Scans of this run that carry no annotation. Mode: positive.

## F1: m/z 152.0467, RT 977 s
(69.994,3%) | (79.000,18%) | (88.005,100%) | (91.009,3%) | (97.010,15%) | (100.014,8%) | (111.021,83%) | (115.964,12%) | (116.972,4%) | (133.975,8%) | (138.980,10%).

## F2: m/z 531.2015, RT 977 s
(95.959,5%) | (179.068,5%) | (215.814,8%) | (219.802,6%) | (299.305,5%) | (318.939,5%) | (443.148,5%) | (470.136,9%) | (470.171,7%) | (471.144,11%) | (483.143,10%) | (485.198,11%) | (489.154,6%) | (495.173,5%) | (498.167,12%) | (513.191,100%) | (516.177,11%) | (531.201,92%).

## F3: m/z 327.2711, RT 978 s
(69.071,6%) | (77.006,56%) | (95.016,92%) | (103.037,5%) | (117.037,7%) | (118.032,13%) | (120.877,5%) | (131.052,9%) | (234.902,6%) | (244.885,7%) | (271.043,5%) | (286.067,24%) | (286.084,9%) | (290.064,10%) | (295.091,19%) | (298.077,10%) | (309.261,8%) | (327.271,100%).

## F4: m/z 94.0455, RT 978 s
(62.025,42%) | (71.030,100%) | (79.962,3%) | (82.015,4%) | (94.046,4%).

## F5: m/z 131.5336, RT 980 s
(79.000,25%) | (88.005,100%) | (97.010,6%) | (108.986,3%) | (111.021,12%) | (115.964,11%) | (116.972,5%).

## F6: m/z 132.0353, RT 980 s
(75.893,2%) | (79.000,15%) | (79.997,11%) | (88.005,100%) | (89.003,65%) | (97.010,16%) | (98.008,9%) | (100.011,3%) | (100.014,7%) | (111.021,19%) | (112.018,13%) | (115.965,13%) | (116.972,7%) | (117.960,7%).

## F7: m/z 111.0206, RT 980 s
(52.999,3%) | (56.064,4%) | (69.045,4%) | (70.066,31%) | (77.999,4%) | (79.000,37%) | (88.005,100%) | (97.010,8%).

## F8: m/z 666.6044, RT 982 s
(121.014,5%) | (137.009,20%) | (145.994,2%) | (153.004,42%) | (155.019,18%) | (171.014,100%) | (178.035,4%) | (194.030,8%) | (235.748,2%) | (264.976,2%) | (391.306,31%) | (414.321,4%) | (625.577,4%) | (638.525,2%) | (643.588,28%).

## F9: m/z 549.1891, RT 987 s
(191.037,4%) | (193.052,2%) | (211.062,3%) | (301.037,5%) | (373.022,2%) | (405.084,3%) | (425.090,6%) | (439.144,2%) | (467.137,10%) | (473.150,2%) | (501.182,6%) | (513.218,11%) | (516.204,5%) | (529.223,4%) | (531.229,100%).

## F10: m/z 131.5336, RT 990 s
(52.919,4%) | (79.000,28%) | (88.005,100%) | (97.010,11%) | (111.021,11%) | (115.964,17%) | (116.972,6%) | (117.992,4%).

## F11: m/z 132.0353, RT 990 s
(79.000,12%) | (79.997,8%) | (88.005,100%) | (89.003,65%) | (97.010,15%) | (98.008,13%) | (100.014,10%) | (109.016,4%) | (111.021,16%) | (112.019,15%) | (115.964,15%) | (116.972,8%) | (117.960,7%) | (118.968,3%) | (121.066,2%).

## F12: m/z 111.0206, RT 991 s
(70.066,25%) | (70.087,3%) | (77.999,7%) | (78.943,4%) | (79.000,31%) | (87.005,6%) | (88.005,100%) | (88.993,3%) | (97.010,6%).

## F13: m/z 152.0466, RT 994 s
(69.994,5%) | (79.000,26%) | (88.005,100%) | (91.009,3%) | (97.010,13%) | (100.014,8%) | (111.021,79%) | (115.964,14%) | (116.972,3%) | (133.975,10%) | (138.980,10%).

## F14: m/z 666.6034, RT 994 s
(121.014,6%) | (132.063,3%) | (137.009,26%) | (153.003,49%) | (155.019,17%) | (162.041,3%) | (171.014,100%) | (178.034,4%) | (194.030,9%) | (272.751,3%) | (289.070,2%) | (389.290,3%) | (391.306,29%) | (407.299,3%) | (470.177,3%) | (506.222,3%) | (574.531,3%) | (643.588,28%).

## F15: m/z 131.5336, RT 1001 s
(79.000,30%) | (88.005,100%) | (97.010,10%) | (111.020,7%) | (115.964,17%).

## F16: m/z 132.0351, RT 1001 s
(65.997,2%) | (79.000,16%) | (79.997,11%) | (82.053,3%) | (83.048,2%) | (88.005,100%) | (89.002,64%) | (91.009,2%) | (97.010,15%) | (98.008,10%) | (100.014,5%) | (109.015,3%) | (111.021,21%) | (112.018,14%) | (115.964,11%) | (116.972,7%) | (117.960,7%).

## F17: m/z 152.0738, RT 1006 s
(69.994,4%) | (79.000,22%) | (82.053,2%) | (88.005,100%) | (91.009,4%) | (97.010,15%) | (100.014,10%) | (111.021,74%) | (111.092,3%) | (115.964,14%) | (116.972,3%) | (133.975,8%) | (138.980,10%) | (139.988,2%) | (152.074,4%).

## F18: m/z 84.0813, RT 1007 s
(56.050,93%) | (57.054,100%) | (61.060,2%) | (67.030,5%) | (84.081,14%).

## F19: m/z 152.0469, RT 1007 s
(69.994,5%) | (79.000,27%) | (88.005,100%) | (91.009,3%) | (96.996,2%) | (97.010,13%) | (100.014,8%) | (111.021,72%) | (111.092,2%) | (115.964,14%) | (116.972,4%) | (133.975,9%) | (138.980,10%) | (139.988,3%).

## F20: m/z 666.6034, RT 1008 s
(97.059,3%) | (121.014,6%) | (137.009,22%) | (153.003,46%) | (155.019,23%) | (162.040,3%) | (171.014,100%) | (178.035,6%) | (194.030,5%) | (221.037,3%) | (267.788,3%) | (313.659,2%) | (358.280,3%) | (391.306,29%) | (448.978,2%) | (584.814,2%) | (585.510,3%) | (643.587,29%).

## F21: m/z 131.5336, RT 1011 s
(76.951,4%) | (79.000,25%) | (88.005,100%) | (97.010,9%) | (111.021,10%) | (115.964,14%) | (116.972,7%) | (121.116,4%).

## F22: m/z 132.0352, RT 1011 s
(66.995,3%) | (69.091,3%) | (78.964,3%) | (79.000,13%) | (79.997,12%) | (88.005,100%) | (89.003,81%) | (97.010,14%) | (98.008,8%) | (100.015,7%) | (109.015,6%) | (111.021,22%) | (112.018,12%) | (115.964,11%) | (116.972,8%) | (117.960,5%).

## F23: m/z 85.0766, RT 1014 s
(57.045,3%) | (58.029,3%) | (58.066,11%) | (68.050,19%) | (85.077,100%).

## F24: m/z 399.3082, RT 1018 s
(66.071,3%) | (149.045,12%) | (165.973,5%) | (167.056,24%) | (172.006,3%) | (183.072,3%) | (222.937,4%) | (256.907,3%) | (399.309,100%).

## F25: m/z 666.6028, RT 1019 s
(121.014,4%) | (137.008,20%) | (153.003,44%) | (155.019,29%) | (162.040,3%) | (171.014,100%) | (178.035,3%) | (194.030,7%) | (209.946,3%) | (272.853,3%) | (283.751,3%) | (307.870,3%) | (391.306,37%) | (400.094,3%) | (407.299,4%) | (414.322,5%) | (460.934,3%) | (643.588,31%).

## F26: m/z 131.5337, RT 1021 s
(67.092,5%) | (79.000,31%) | (85.094,5%) | (88.005,100%) | (97.010,13%) | (111.021,12%) | (115.964,17%) | (116.972,12%).

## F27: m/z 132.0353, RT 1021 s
(79.000,18%) | (79.997,14%) | (82.053,5%) | (88.005,100%) | (89.003,79%) | (91.010,3%) | (97.010,18%) | (97.103,3%) | (98.008,11%) | (100.011,3%) | (100.015,9%) | (109.016,3%) | (111.021,22%) | (112.018,19%) | (115.964,17%) | (116.972,7%) | (117.960,8%).

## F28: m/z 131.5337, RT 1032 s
(79.000,18%) | (79.074,2%) | (81.106,3%) | (88.005,100%) | (97.010,13%) | (100.014,3%) | (111.021,14%) | (115.964,16%) | (116.972,4%).

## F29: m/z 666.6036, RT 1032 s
(79.925,2%) | (121.014,7%) | (137.009,19%) | (153.004,45%) | (155.019,25%) | (171.014,100%) | (178.035,5%) | (194.030,7%) | (223.100,3%) | (236.131,2%) | (350.280,2%) | (389.290,3%) | (391.306,31%) | (414.322,2%) | (625.580,3%) | (643.587,31%).

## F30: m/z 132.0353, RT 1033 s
(73.897,3%) | (79.000,12%) | (79.997,5%) | (82.053,3%) | (83.048,4%) | (88.005,100%) | (89.003,67%) | (97.010,14%) | (98.008,11%) | (100.011,5%) | (100.014,7%) | (109.016,5%) | (111.020,20%) | (112.018,13%) | (115.964,13%) | (116.972,9%) | (117.960,9%).

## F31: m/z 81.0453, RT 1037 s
(54.035,100%) | (72.877,4%) | (79.055,6%) | (81.045,81%).

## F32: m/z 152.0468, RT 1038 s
(69.994,3%) | (70.066,2%) | (79.000,25%) | (82.053,2%) | (88.005,100%) | (91.009,3%) | (96.996,3%) | (97.010,15%) | (100.014,9%) | (109.076,5%) | (110.072,3%) | (111.021,81%) | (111.092,5%) | (115.964,15%) | (116.972,4%) | (133.975,10%) | (138.980,10%) | (139.988,2%).

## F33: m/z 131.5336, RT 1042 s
(79.000,38%) | (88.005,100%) | (97.010,16%) | (97.052,7%) | (111.021,14%) | (115.964,20%) | (116.972,9%).

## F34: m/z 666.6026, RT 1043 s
(60.087,2%) | (109.142,2%) | (121.014,7%) | (129.135,2%) | (137.008,26%) | (153.003,39%) | (155.019,22%) | (171.014,100%) | (178.035,3%) | (194.030,10%) | (233.000,3%) | (290.065,2%) | (341.979,3%) | (389.288,5%) | (391.306,35%) | (414.323,5%) | (429.431,3%) | (643.589,37%).

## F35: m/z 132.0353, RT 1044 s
(79.000,10%) | (79.997,8%) | (82.053,3%) | (88.005,100%) | (89.003,75%) | (91.009,4%) | (97.010,20%) | (98.008,12%) | (100.015,7%) | (105.045,3%) | (109.015,4%) | (110.050,3%) | (111.021,26%) | (112.018,14%) | (115.965,13%) | (116.972,10%) | (117.960,14%) | (118.968,3%).

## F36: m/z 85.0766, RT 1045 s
(50.918,2%) | (58.066,13%) | (68.050,17%) | (69.980,2%) | (85.077,100%).

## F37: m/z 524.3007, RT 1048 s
(72.081,7%) | (113.943,2%) | (193.053,2%) | (258.088,3%) | (271.096,63%) | (342.171,4%) | (385.293,3%) | (386.295,3%) | (388.175,71%) | (389.212,3%) | (407.222,4%) | (524.301,100%).

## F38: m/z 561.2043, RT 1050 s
(213.091,53%) | (243.102,55%) | (287.037,8%) | (299.037,11%) | (313.016,14%) | (315.031,8%) | (317.047,9%) | (331.026,10%) | (343.027,39%) | (361.037,86%) | (384.053,54%) | (402.063,13%) | (461.140,8%) | (479.152,64%) | (497.162,63%) | (520.178,100%) | (538.189,33%) | (561.205,28%).

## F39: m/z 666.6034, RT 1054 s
(121.014,4%) | (137.008,20%) | (153.003,44%) | (155.019,24%) | (171.014,100%) | (178.035,4%) | (194.030,10%) | (389.291,5%) | (391.306,33%) | (407.301,3%) | (414.319,4%) | (625.576,2%) | (643.587,35%).

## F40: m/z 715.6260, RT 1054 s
(73.047,4%) | (193.053,7%) | (209.048,100%) | (211.064,3%) | (461.330,25%) | (463.344,2%) | (697.620,3%) | (715.627,22%).

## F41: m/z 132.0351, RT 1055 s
(79.000,20%) | (79.997,15%) | (81.890,3%) | (88.005,100%) | (89.003,58%) | (91.009,5%) | (97.010,13%) | (98.008,10%) | (100.014,9%) | (111.021,13%) | (112.018,7%) | (115.965,14%) | (116.972,6%) | (117.960,10%) | (118.968,4%).

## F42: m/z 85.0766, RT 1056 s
(58.066,11%) | (68.050,15%) | (68.894,1%) | (85.077,100%).

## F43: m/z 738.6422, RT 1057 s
(73.047,4%) | (193.053,9%) | (209.048,100%) | (211.063,3%) | (461.330,26%) | (463.345,3%) | (697.615,2%) | (715.627,21%).

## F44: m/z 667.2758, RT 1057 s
(137.009,14%) | (153.004,21%) | (155.019,14%) | (171.014,52%) | (172.013,11%) | (391.306,10%) | (392.309,15%) | (493.224,28%) | (521.255,10%) | (551.268,10%) | (565.245,19%) | (575.229,16%) | (579.261,17%) | (580.268,100%) | (607.255,54%) | (635.250,24%) | (644.591,23%) | (667.276,71%).

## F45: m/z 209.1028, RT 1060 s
(72.045,47%) | (78.985,3%) | (96.996,6%) | (117.960,3%) | (120.048,25%) | (138.058,22%) | (145.079,3%) | (146.063,5%) | (150.022,4%) | (163.098,4%) | (164.074,8%) | (173.074,58%) | (181.100,6%) | (191.085,24%) | (192.069,100%).

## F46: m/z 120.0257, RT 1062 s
(79.030,63%) | (93.045,100%) | (96.996,37%).

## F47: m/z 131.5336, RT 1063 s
(79.000,30%) | (88.005,100%) | (97.010,9%) | (98.111,5%) | (111.021,11%) | (115.964,15%) | (116.973,4%).

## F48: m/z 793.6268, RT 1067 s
(81.019,49%) | (94.027,11%) | (108.042,8%) | (150.089,9%) | (164.105,9%) | (178.120,9%) | (192.136,8%) | (206.151,6%) | (220.168,8%) | (221.175,60%) | (250.178,100%) | (266.172,29%) | (283.049,6%) | (362.302,12%) | (385.976,6%) | (406.293,11%) | (463.900,6%) | (764.751,6%).

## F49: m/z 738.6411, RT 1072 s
(73.047,3%) | (193.053,7%) | (209.048,100%) | (211.064,3%) | (461.330,22%) | (463.345,3%) | (715.627,17%).

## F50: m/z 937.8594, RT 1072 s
(83.061,12%) | (164.986,5%) | (179.001,7%) | (180.981,7%) | (194.996,14%) | (196.976,13%) | (197.012,26%) | (198.991,18%) | (210.991,17%) | (213.006,35%) | (214.986,43%) | (229.002,99%) | (230.981,9%) | (232.997,8%) | (247.012,9%) | (252.018,6%) | (435.278,6%) | (937.862,100%).

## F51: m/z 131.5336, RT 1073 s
(63.008,5%) | (64.945,5%) | (71.084,5%) | (78.999,30%) | (81.946,5%) | (88.005,100%) | (97.010,8%) | (111.021,5%) | (115.964,18%) | (121.916,5%).

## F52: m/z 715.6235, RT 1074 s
(73.048,3%) | (193.053,7%) | (209.048,100%) | (211.064,4%) | (461.330,19%) | (697.615,3%) | (715.628,18%).

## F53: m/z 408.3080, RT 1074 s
(81.019,100%) | (94.027,35%) | (97.060,7%) | (108.042,11%) | (136.073,13%) | (150.089,15%) | (164.104,21%) | (178.120,21%) | (192.136,18%) | (206.151,24%) | (220.167,10%) | (221.175,39%) | (248.162,11%) | (250.178,95%) | (255.225,5%) | (266.172,17%) | (278.210,10%) | (303.697,5%).

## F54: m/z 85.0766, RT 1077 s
(58.066,10%) | (68.050,14%) | (73.940,2%) | (85.077,100%).

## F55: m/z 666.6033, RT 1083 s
(121.014,5%) | (137.009,21%) | (153.003,40%) | (155.019,19%) | (162.040,3%) | (171.014,100%) | (178.035,5%) | (194.030,9%) | (389.290,4%) | (391.306,31%) | (407.301,3%) | (414.321,6%) | (625.579,2%) | (643.587,28%).

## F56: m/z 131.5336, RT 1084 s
(52.975,4%) | (79.000,31%) | (88.005,100%) | (97.010,16%) | (111.021,15%) | (115.964,17%).

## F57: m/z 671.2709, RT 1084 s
(253.133,11%) | (449.197,10%) | (491.210,12%) | (492.215,9%) | (493.223,10%) | (537.213,9%) | (551.227,13%) | (551.264,19%) | (552.235,10%) | (561.250,13%) | (579.261,27%) | (593.240,13%) | (620.262,10%) | (621.231,13%) | (623.250,11%) | (638.274,100%) | (653.258,15%) | (671.272,22%).

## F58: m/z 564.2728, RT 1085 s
(407.223,14%) | (421.239,13%) | (422.246,12%) | (449.233,2%) | (461.196,2%) | (462.204,2%) | (463.213,3%) | (475.213,5%) | (476.221,7%) | (477.228,12%) | (489.227,5%) | (504.249,19%) | (507.240,2%) | (508.284,3%) | (521.254,4%) | (536.274,27%) | (549.251,2%) | (564.272,100%).

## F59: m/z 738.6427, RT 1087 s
(73.047,3%) | (193.053,6%) | (209.048,100%) | (211.063,3%) | (461.330,24%) | (463.345,3%) | (715.627,20%).

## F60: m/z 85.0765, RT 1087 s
(57.045,2%) | (58.066,9%) | (68.050,14%) | (69.919,2%) | (85.077,100%).

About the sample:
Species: Gossypium
Mass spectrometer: Q Exactive
Preparation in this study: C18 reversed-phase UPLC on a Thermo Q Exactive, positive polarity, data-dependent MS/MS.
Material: cotton leaves
Method: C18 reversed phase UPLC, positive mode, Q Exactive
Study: Massive Cotton pos gutcontent faeces
